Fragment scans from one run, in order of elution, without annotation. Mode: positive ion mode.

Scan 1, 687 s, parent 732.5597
+, 0-15% at m/z 262.253 / 263.234 / 280.264 / 553.502.
++, 15-50% at m/z 552.493 / 570.508 / 571.511 / 732.556.
+++, 50-100% at m/z 184.073.

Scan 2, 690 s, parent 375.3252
+, 0-15% at m/z 124.048 / 137.060.
+++, 50-100% at m/z 123.044 / 375.324.

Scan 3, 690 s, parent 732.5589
+, 0-15% at m/z 185.075 / 252.265 / 262.256 / 264.271 / 280.261 / 313.272 / 550.528 / 552.499 / 571.517 / 712.579 / 730.522.
++, 15-50% at m/z 570.513 / 732.552.
+++, 50-100% at m/z 184.074.

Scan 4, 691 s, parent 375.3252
+, 0-15% at m/z 110.033 / 277.224 / 319.262 / 329.910 / 333.282 / 340.941 / 356.733.
+++, 50-100% at m/z 123.044 / 375.327.

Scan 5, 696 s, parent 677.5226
+, 0-15% at m/z 253.216 / 266.279 / 308.293 / 326.303 / 439.204 / 518.498 / 539.522 / 607.396 / 663.442.
++, 15-50% at m/z 537.505 / 538.517 / 677.520.
+++, 50-100% at m/z 536.505.

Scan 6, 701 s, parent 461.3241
+, 0-15% at m/z 93.070 / 97.099 / 101.098 / 106.055 / 121.101 / 123.120 / 135.943 / 137.133 / 147.114 / 157.108 / 165.092 / 191.120 / 222.078 / 263.054 / 280.053 / 299.237 / 307.299 / 416.667 / 418.350 / 419.348 / 443.357 / 444.381 / 445.369 / 459.211 / 459.381 / 459.475.
++, 15-50% at m/z 417.336.
+++, 50-100% at m/z 461.325.

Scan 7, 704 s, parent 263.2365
+, 0-15% at m/z 81.072 / 83.048 / 97.067 / 118.967 / 121.098 / 136.116 / 149.089 / 150.135 / 163.146 / 179.184 / 181.153 / 205.196 / 221.220 / 245.180 / 253.910.
++, 15-50% at m/z 93.072 / 109.106 / 133.100 / 135.127 / 137.133 / 161.134 / 181.052.
+++, 50-100% at m/z 95.088 / 245.223 / 263.233.

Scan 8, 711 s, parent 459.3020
+, 0-15% at m/z 85.102 / 111.119 / 125.058 / 127.074 / 137.131 / 139.078 / 141.012 / 147.117 / 151.073 / 187.106 / 199.036 / 205.122 / 215.188 / 236.054 / 335.669 / 347.112 / 404.236 / 417.374 / 420.362 / 427.363 / 445.372.
++, 15-50% at m/z 348.175 / 459.300.
+++, 50-100% at m/z 235.050 / 291.115 / 347.177 / 403.237.

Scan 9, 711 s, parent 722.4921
+, 0-15% at m/z 327.076 / 383.139 / 440.201 / 496.271 / 552.333 / 608.398 / 665.464 / 719.573.
++, 15-50% at m/z 184.074 / 439.202 / 495.266 / 551.327 / 607.392 / 663.453 / 664.458 / 686.438.
+++, 50-100% at m/z 685.436.

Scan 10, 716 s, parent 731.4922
+, 0-15% at m/z 495.263 / 551.329 / 572.532 / 731.491.
++, 15-50% at m/z 184.073 / 686.436 / 688.443.
+++, 50-100% at m/z 687.443.

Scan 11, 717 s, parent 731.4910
+, 0-15% at m/z 439.204 / 495.263 / 729.503.
++, 15-50% at m/z 184.072 / 688.440 / 731.488.
+++, 50-100% at m/z 686.439 / 687.440.

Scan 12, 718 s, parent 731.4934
+, 0-15% at m/z 689.444.
++, 15-50% at m/z 184.073 / 688.447 / 731.492.
+++, 50-100% at m/z 686.439 / 687.441.

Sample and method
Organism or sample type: Mus musculus
Mass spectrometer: maXis
This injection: health: autism spectrum disorder model
Title: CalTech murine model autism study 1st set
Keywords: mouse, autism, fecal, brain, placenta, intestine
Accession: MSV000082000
